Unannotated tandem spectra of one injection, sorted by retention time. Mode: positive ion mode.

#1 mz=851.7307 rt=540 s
MZ	norm. int.
851.732	999
849.707	71
848.537	44
541.129	49
520.893	45
402.829	52
390.782	67
360.058	55
264.839	49
226.949	118
216.920	151
208.899	60
208.881	52
200.949	81
174.948	63
162.048	58
158.967	102
134.996	82

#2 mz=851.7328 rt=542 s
MZ	norm. int.
851.732	999
849.723	55
723.428	33
402.892	30
347.168	33
328.942	47
328.884	32
327.199	54
310.921	36
271.175	29
270.973	40
268.848	30
226.953	98
218.921	46
216.926	127
206.896	50
200.951	53
158.965	85

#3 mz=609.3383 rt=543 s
MZ	norm. int.
609.336	999
607.335	69
485.343	49
463.293	48
311.269	54
284.250	49
283.264	258
282.276	153
266.854	46
226.948	100
218.915	59
216.921	146
208.893	67
206.889	43
200.954	325
188.025	48
158.965	74
134.999	47

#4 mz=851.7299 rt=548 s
MZ	norm. int.
851.732	999
586.324	36
577.498	27
576.501	23
347.165	46
344.857	19
332.840	20
270.963	20
264.849	21
227.954	24
226.948	90
216.927	53
200.956	25
158.961	54
158.929	29
146.975	25
135.004	22
111.119	26

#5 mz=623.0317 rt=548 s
MZ	norm. int.
623.026	999
621.409	101
558.001	231
540.990	123
540.006	920
539.910	103
477.981	462
475.988	263
455.983	198
413.962	174
393.956	211
391.976	118
351.973	123
331.941	113
245.940	108
226.950	803
216.921	524
158.964	434

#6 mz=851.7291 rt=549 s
MZ	norm. int.
851.733	999
849.674	23
472.340	15
384.866	14
348.173	18
347.174	32
347.153	31
270.979	41
264.856	19
239.149	13
226.952	82
226.884	12
218.923	44
216.920	43
200.952	19
200.857	16
158.967	52
135.001	13

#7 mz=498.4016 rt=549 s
MZ	norm. int.
498.402	999
471.419	50
470.407	110
459.351	26
297.012	27
294.945	43
242.925	45
235.041	26
228.135	28
226.949	301
226.900	26
216.920	32
213.016	36
191.101	71
176.067	28
174.021	24
159.973	50
158.965	280

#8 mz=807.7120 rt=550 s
MZ	norm. int.
807.704	999
805.685	133
805.618	95
750.574	95
627.520	65
402.820	83
352.898	77
342.865	107
270.983	65
266.843	65
226.953	379
218.918	91
216.923	558
200.949	131
184.073	123
158.965	72
146.983	182
135.003	107

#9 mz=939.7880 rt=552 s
MZ	norm. int.
939.788	999
536.800	51
517.988	36
412.850	51
402.867	45
402.826	65
402.777	36
361.227	46
336.925	87
301.000	45
266.845	39
241.057	42
226.951	139
216.922	236
200.941	48
190.925	36
175.025	40
158.961	85

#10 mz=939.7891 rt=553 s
MZ	norm. int.
939.790	999
462.877	44
412.844	32
410.860	32
404.925	30
404.899	31
404.823	30
402.829	54
400.824	37
394.890	48
362.933	33
270.981	30
226.948	135
218.919	40
216.917	84
200.954	90
158.962	80
135.004	77

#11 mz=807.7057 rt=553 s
MZ	norm. int.
807.703	999
805.675	108
437.188	34
410.871	56
352.891	48
328.895	42
303.149	53
276.873	44
270.989	43
226.953	241
218.918	90
216.923	194
208.895	39
206.896	61
200.950	46
158.967	44
146.974	44
135.006	59

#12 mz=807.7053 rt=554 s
MZ	norm. int.
807.700	999
805.665	57
805.590	54
627.571	35
625.512	27
605.555	29
360.292	27
352.889	26
303.133	35
222.886	24
216.925	72
158.960	32
146.987	40
135.001	28
111.067	26

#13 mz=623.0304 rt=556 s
MZ	norm. int.
623.028	801
558.019	379
541.013	112
540.010	999
477.990	427
475.991	238
455.986	255
415.966	136
413.978	208
395.961	99
393.966	193
353.961	86
331.956	170
331.909	90
290.923	100
287.948	94
204.973	85
125.990	117

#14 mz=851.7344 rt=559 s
MZ	norm. int.
851.733	999
526.941	6
470.803	6
468.824	6
446.909	6
442.735	6
348.165	9
347.171	18
347.145	12
344.859	6
336.981	6
316.874	6
268.963	7
250.883	6
226.954	30
216.922	13
200.950	15
176.068	11

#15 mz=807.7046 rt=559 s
MZ	norm. int.
807.708	999
805.716	31
805.642	12
400.832	17
303.137	41
284.916	15
264.847	14
227.948	15
226.953	58
218.919	15
217.929	12
216.923	89
206.895	12
200.939	14
184.074	12
158.964	13
135.004	17
120.966	17

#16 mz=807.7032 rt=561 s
MZ	norm. int.
807.706	999
805.676	35
805.606	15
805.187	35
804.211	39
352.902	16
332.839	15
303.143	44
284.921	12
261.125	14
226.950	88
218.913	38
216.921	104
216.884	14
200.949	24
184.070	13
158.945	15
146.978	21

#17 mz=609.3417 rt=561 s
MZ	norm. int.
609.339	999
607.500	87
573.202	48
530.933	50
336.929	128
284.244	48
283.259	183
270.968	60
268.858	64
255.218	54
244.944	50
226.951	80
218.915	282
216.923	252
208.886	92
200.952	709
158.960	137
109.094	49

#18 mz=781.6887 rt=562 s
MZ	norm. int.
781.683	999
474.034	28
441.273	29
342.872	28
312.032	32
284.917	33
270.968	57
260.944	41
241.066	51
226.950	104
216.922	135
216.896	45
206.876	39
200.958	51
190.921	31
176.065	73
158.961	74
134.999	28

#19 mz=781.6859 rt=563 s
MZ	norm. int.
781.693	999
779.502	36
603.058	32
586.303	31
509.381	29
485.283	30
410.871	31
336.943	35
326.912	37
260.924	49
254.785	33
248.874	40
226.954	158
216.922	209
200.951	81
158.966	59
135.004	35
107.968	31

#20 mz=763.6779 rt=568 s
MZ	norm. int.
763.677	999
761.655	63
761.624	38
761.535	20
560.472	23
420.881	23
352.897	31
294.925	20
286.901	35
259.117	70
226.951	250
218.913	50
216.922	173
208.895	21
200.952	47
184.074	26
158.964	65
158.942	20

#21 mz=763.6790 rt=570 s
MZ	norm. int.
763.679	999
761.663	49
560.489	14
422.876	23
352.890	34
318.905	14
294.940	19
284.907	22
259.115	65
259.094	39
259.052	17
227.951	16
226.949	204
218.919	43
216.921	122
200.947	13
184.068	35
158.965	73

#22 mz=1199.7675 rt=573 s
MZ	norm. int.
1199.777	999
936.749	29
860.718	33
794.774	29
736.657	33
474.944	31
471.229	32
468.189	31
448.773	29
410.826	36
364.055	36
362.911	37
226.951	91
216.923	47

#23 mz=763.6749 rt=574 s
MZ	norm. int.
763.674	999
761.661	27
422.875	8
420.878	18
375.063	7
362.910	6
354.890	11
352.896	10
312.028	6
299.060	9
260.117	18
259.113	74
226.951	68
218.919	19
217.107	9
216.921	49
200.951	10
158.963	15

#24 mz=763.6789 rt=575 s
MZ	norm. int.
763.677	999
761.655	16
360.029	10
356.074	12
356.050	10
355.065	29
352.902	10
300.067	11
299.058	27
285.013	11
270.983	10
259.115	49
226.950	87
225.066	12
223.069	21
218.923	19
216.921	50
158.964	16

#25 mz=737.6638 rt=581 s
MZ	norm. int.
737.657	999
560.502	29
410.850	24
325.213	23
272.046	22
270.980	30
264.850	24
260.943	22
226.948	99
218.913	21
216.922	181
206.891	55
200.958	90
196.865	22
184.071	37
158.965	63
135.002	47
134.982	31

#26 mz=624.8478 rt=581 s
MZ	norm. int.
623.041	158
622.031	999
621.951	122
558.012	51
539.998	163
539.943	44
477.985	71
476.001	68
413.988	35
413.959	33
352.905	38
331.946	67
226.950	320
226.879	36
218.921	93
216.923	336
200.945	39
158.965	176

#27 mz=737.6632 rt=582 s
MZ	norm. int.
737.659	999
692.504	19
455.200	17
410.856	18
400.825	19
342.866	31
326.905	23
270.977	46
226.948	67
218.922	62
216.925	86
216.881	18
208.895	31
206.893	45
206.836	19
200.949	65
158.965	35
135.001	22

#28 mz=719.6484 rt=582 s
MZ	norm. int.
719.657	999
717.643	40
328.230	17
272.943	19
270.981	22
260.936	23
248.887	20
244.978	31
243.941	33
242.926	18
226.942	39
226.908	24
216.920	50
216.091	20
215.084	73
200.952	44
176.060	20
158.968	23

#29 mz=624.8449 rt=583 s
MZ	norm. int.
623.038	160
622.029	999
558.016	42
540.006	123
539.967	68
477.989	70
415.974	60
393.974	34
352.890	52
351.961	46
331.958	49
294.941	33
287.942	32
283.260	57
226.950	389
218.919	133
216.921	441
158.964	217

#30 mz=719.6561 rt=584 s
MZ	norm. int.
719.654	999
717.643	42
717.564	19
717.466	15
342.874	14
270.975	22
244.986	17
226.951	49
218.921	18
217.104	18
216.923	45
215.093	125
206.898	13
202.993	13
200.947	24
176.077	16
158.965	30
135.002	13

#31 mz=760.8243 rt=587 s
MZ	norm. int.
422.846	60
420.882	51
362.919	54
354.889	66
352.897	160
344.882	35
294.940	47
286.920	39
284.912	46
259.117	247
227.967	43
226.951	999
218.917	117
216.923	427
172.969	37
162.045	47
158.962	208
135.004	44

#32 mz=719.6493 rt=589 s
MZ	norm. int.
719.651	999
717.637	30
651.570	7
650.553	8
276.874	7
270.968	10
266.843	7
264.864	7
251.072	6
244.984	6
243.948	9
227.946	7
226.953	28
218.919	8
216.915	12
215.089	83
158.960	16
135.007	10

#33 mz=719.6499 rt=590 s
MZ	norm. int.
719.650	999
717.631	30
717.526	6
717.492	6
650.565	6
586.253	5
559.513	6
270.973	5
244.983	7
226.953	21
218.921	10
216.920	21
216.090	9
215.091	64
200.951	12
176.074	7
173.073	8
158.966	9

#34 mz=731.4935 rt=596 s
MZ	norm. int.
689.458	42
688.447	285
687.442	999
686.437	537
685.439	57
226.952	43
216.922	45

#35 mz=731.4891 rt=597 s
MZ	norm. int.
689.419	45
688.453	223
688.406	203
687.444	999
687.281	67
686.440	521
685.463	48
607.379	42
551.342	46
325.218	43
270.968	42
264.861	75
255.933	59
237.081	67
226.955	87
216.924	104
206.896	71
200.959	82

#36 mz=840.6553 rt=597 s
MZ	norm. int.
840.650	999
837.722	47
685.456	36
588.534	60
585.386	35
512.913	33
507.427	43
472.874	35
430.935	38
362.929	81
294.932	79
282.267	36
226.950	484
216.916	137
182.131	36
176.060	40
158.963	93
135.005	35

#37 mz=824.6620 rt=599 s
MZ	norm. int.
824.661	999
822.581	35
686.450	125
685.440	69
685.402	61
644.603	33
430.927	36
420.883	50
352.896	89
344.874	41
294.938	41
274.857	31
226.950	265
216.924	153
200.953	34
167.101	39
158.957	37
158.092	42

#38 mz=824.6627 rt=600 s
MZ	norm. int.
824.654	999
821.651	60
686.437	53
441.250	48
420.887	82
362.933	54
354.888	45
352.862	73
312.044	38
270.949	52
243.945	38
226.949	300
226.902	44
222.976	45
218.903	58
216.918	353
200.950	41
158.969	62

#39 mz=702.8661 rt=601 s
MZ	norm. int.
699.545	30
430.917	53
362.932	102
354.900	33
294.955	31
294.901	33
227.948	43
226.950	999
218.919	61
216.921	52
175.033	38
158.961	301

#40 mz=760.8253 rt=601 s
MZ	norm. int.
695.584	34
430.918	32
422.886	36
420.883	76
362.931	72
354.893	66
352.890	201
352.842	45
295.956	41
294.937	107
284.910	34
259.112	35
226.950	999
218.914	124
216.921	356
200.953	48
159.963	33
158.962	134

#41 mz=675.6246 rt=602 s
MZ	norm. int.
675.624	999
355.142	19
354.885	18
336.921	22
270.966	20
226.951	50
218.920	70
216.926	143
208.891	24
206.883	29
200.949	135
198.030	18
176.066	20
171.058	49
171.040	30
158.963	23
148.037	22
135.005	39

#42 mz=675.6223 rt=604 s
MZ	norm. int.
675.625	999
673.411	14
336.928	19
336.903	13
277.941	14
270.985	36
266.928	13
264.860	16
260.940	15
226.946	53
218.915	34
216.922	76
206.891	19
201.955	13
200.953	93
171.063	53
158.958	17
135.004	36

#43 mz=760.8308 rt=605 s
MZ	norm. int.
420.888	180
362.936	53
362.873	34
354.904	40
352.895	223
294.940	82
284.908	59
239.138	33
227.951	54
226.950	999
226.915	146
218.920	186
217.117	41
216.922	668
216.865	79
208.891	56
158.966	146
134.999	35

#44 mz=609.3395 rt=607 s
MZ	norm. int.
609.338	999
607.307	64
416.308	45
395.898	58
329.239	51
311.299	51
310.304	88
285.992	49
284.266	105
283.262	352
282.279	45
270.979	114
226.951	138
216.927	100
204.056	49
201.962	50
200.951	522
135.005	293

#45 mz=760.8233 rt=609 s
MZ	norm. int.
692.619	43
691.606	77
690.596	80
690.558	50
420.893	98
362.914	44
354.899	72
352.906	141
352.876	65
294.940	109
227.957	76
227.939	61
226.950	999
218.918	299
217.107	60
216.922	535
176.045	44
158.966	261

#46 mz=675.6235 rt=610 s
MZ	norm. int.
675.624	999
673.616	7
673.572	6
434.463	7
420.864	6
336.931	7
270.969	12
268.940	8
226.930	17
218.922	8
216.921	21
216.895	12
206.885	7
200.952	76
175.044	7
171.061	52
158.962	13
135.006	24

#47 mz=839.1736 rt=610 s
MZ	norm. int.
839.176	999
430.911	45
374.072	46
373.093	36
371.096	34
362.920	105
360.030	26
357.063	59
356.069	66
355.068	76
301.051	31
300.063	26
299.063	73
294.942	40
226.950	515
225.042	29
223.059	61
158.965	70

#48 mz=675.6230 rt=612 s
MZ	norm. int.
675.623	999
673.585	8
673.514	9
672.657	6
406.919	7
401.978	7
336.932	18
270.973	13
227.937	7
226.949	20
218.083	9
216.921	20
200.953	50
172.060	9
171.061	43
158.967	10
135.003	16
132.985	8

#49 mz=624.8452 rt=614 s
MZ	norm. int.
623.044	145
622.972	96
622.028	999
621.943	121
558.010	93
540.014	182
477.990	101
475.999	47
475.973	41
395.973	42
393.965	40
283.269	42
226.950	496
218.921	139
216.919	456
216.866	38
204.983	37
158.962	254

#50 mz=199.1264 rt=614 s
MZ	norm. int.
182.119	113
181.112	999
173.037	71
169.076	161
167.087	56
157.083	58
155.026	91
153.046	101
151.064	60
140.068	54
139.035	62
95.061	87

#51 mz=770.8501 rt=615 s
MZ	norm. int.
432.907	31
430.913	72
363.938	37
362.924	138
294.938	105
227.948	41
226.950	999
216.921	47
158.964	164

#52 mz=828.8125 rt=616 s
MZ	norm. int.
826.621	59
825.654	146
824.596	53
430.910	92
420.879	185
420.814	55
362.928	161
354.898	127
352.893	221
294.937	77
284.916	66
270.991	55
226.953	999
218.913	125
216.921	497
200.961	51
158.963	115
149.015	51

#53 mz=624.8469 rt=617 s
MZ	norm. int.
623.018	125
622.962	66
622.024	999
558.019	126
540.011	203
539.972	164
477.991	135
475.986	60
455.978	91
393.964	96
297.281	60
294.946	80
226.949	735
218.913	303
216.925	595
216.892	139
175.028	57
158.965	467

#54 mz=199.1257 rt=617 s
MZ	norm. int.
183.110	94
182.116	155
181.113	999
181.081	156
173.044	69
173.026	55
169.075	205
169.041	89
158.088	55
153.050	88
137.050	62
111.001	62
109.076	59

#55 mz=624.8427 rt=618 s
MZ	norm. int.
623.033	211
622.024	999
621.931	104
621.883	59
558.032	63
557.988	60
539.995	130
477.989	123
455.985	86
415.970	46
393.965	50
351.956	41
331.945	44
227.958	56
226.950	469
218.917	105
216.919	480
158.961	349

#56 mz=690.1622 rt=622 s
MZ	norm. int.
690.158	999
686.440	59
431.086	92
430.083	76
362.027	107
361.026	248
360.017	80
359.026	92
357.070	98
356.065	71
355.061	59
241.086	111
239.094	145
226.950	299
226.042	78
225.044	110
216.923	295
167.057	69

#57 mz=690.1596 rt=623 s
MZ	norm. int.
690.157	999
552.435	88
431.084	112
362.024	187
361.028	206
360.024	146
359.019	113
352.904	105
301.045	84
300.066	101
241.086	132
240.098	99
239.088	171
226.954	518
225.040	93
216.924	372
167.057	130
158.963	184

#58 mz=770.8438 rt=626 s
MZ	norm. int.
704.577	30
430.910	68
363.933	31
362.922	112
294.938	94
227.951	55
226.950	999
216.919	42
158.965	137

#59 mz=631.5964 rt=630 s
MZ	norm. int.
631.594	563
529.454	32
362.928	37
294.950	31
226.951	999
226.876	31
216.917	45
185.132	37
159.964	32
158.966	370
158.920	50

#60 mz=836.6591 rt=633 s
MZ	norm. int.
836.664	999
704.622	96
498.896	61
484.331	40
433.370	42
430.911	179
362.920	329
294.936	197
260.945	44
226.948	940
226.899	99
222.963	41
218.924	53
216.921	48
200.941	43
162.043	47
158.963	154
128.958	50

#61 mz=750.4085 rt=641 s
MZ	norm. int.
712.378	152
712.279	51
711.378	442
711.151	31
710.386	463
709.380	999
693.353	46
226.950	126
216.914	33

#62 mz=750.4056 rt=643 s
MZ	norm. int.
712.381	161
711.380	490
710.384	439
709.379	999
226.955	34

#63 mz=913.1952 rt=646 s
MZ	norm. int.
913.194	999
430.916	139
429.062	76
373.070	80
357.054	125
356.077	184
356.047	147
355.066	297
312.033	95
300.055	98
299.057	189
285.007	140
226.948	543
225.036	136
223.039	85
218.902	100
216.923	113
158.959	109

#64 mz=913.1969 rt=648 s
MZ	norm. int.
913.197	999
501.974	55
430.897	63
373.096	64
373.057	53
360.008	60
359.034	100
357.072	136
357.042	75
356.067	79
355.066	178
299.062	79
270.974	62
226.949	286
223.059	138
200.942	77
175.033	56
158.959	91

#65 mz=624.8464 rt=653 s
MZ	norm. int.
623.026	257
622.031	999
621.903	77
558.011	151
539.997	292
477.988	115
477.944	86
475.991	54
415.977	55
413.969	68
394.973	56
282.997	58
236.936	65
227.958	58
226.951	476
218.921	225
216.921	410
158.964	186

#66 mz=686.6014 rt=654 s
MZ	norm. int.
686.609	999
619.563	38
317.214	114
226.947	73
218.920	87
184.980	43
158.967	64

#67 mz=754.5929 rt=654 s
MZ	norm. int.
712.377	64
711.382	88
710.355	63
709.373	39
689.621	167
688.621	498
688.501	65
688.445	37
687.609	395
687.487	65
686.606	999
334.299	44
312.034	47
284.900	56
226.954	130
212.055	34
200.956	46
158.961	100

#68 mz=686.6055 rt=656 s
MZ	norm. int.
686.601	999
684.594	37
619.512	121
344.014	37
317.202	72
286.979	50
276.942	49
233.082	40
226.954	92
189.048	37
158.971	47
149.044	40

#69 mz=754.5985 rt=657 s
MZ	norm. int.
711.398	50
708.611	59
690.635	99
689.622	384
688.624	947
687.606	414
687.527	114
686.606	999
686.504	107
619.527	109
619.420	41
276.970	39
254.054	41
243.041	39
226.949	81
216.923	116
158.976	59
107.948	40

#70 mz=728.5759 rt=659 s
MZ	norm. int.
686.419	104
685.435	180
685.315	52
683.583	46
664.612	40
663.599	121
662.600	483
661.589	388
661.457	41
660.589	999
660.365	36
260.945	31
226.954	101
135.000	61

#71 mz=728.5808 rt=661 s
MZ	norm. int.
686.440	156
685.441	183
685.342	48
664.600	88
664.560	53
663.614	166
663.551	45
662.599	437
662.538	107
661.586	451
661.516	64
660.593	999
424.864	47
356.962	47
251.013	42
226.948	85
158.956	60
134.997	45

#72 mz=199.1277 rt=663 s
MZ	norm. int.
182.110	57
181.115	999
181.091	158
172.100	50
171.077	69
170.080	99
169.076	124
169.042	75
159.060	69
153.048	129
142.059	55

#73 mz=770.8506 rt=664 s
MZ	norm. int.
430.906	58
362.919	103
294.937	73
226.952	999
158.963	148

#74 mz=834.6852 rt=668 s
MZ	norm. int.
834.682	639
704.038	38
430.924	92
430.893	88
420.772	35
362.924	193
357.159	38
355.054	42
310.071	34
294.940	105
226.951	999
218.925	41
216.917	70
200.959	65
158.963	163

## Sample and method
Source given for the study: animalia
Mass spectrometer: maXis
Preparation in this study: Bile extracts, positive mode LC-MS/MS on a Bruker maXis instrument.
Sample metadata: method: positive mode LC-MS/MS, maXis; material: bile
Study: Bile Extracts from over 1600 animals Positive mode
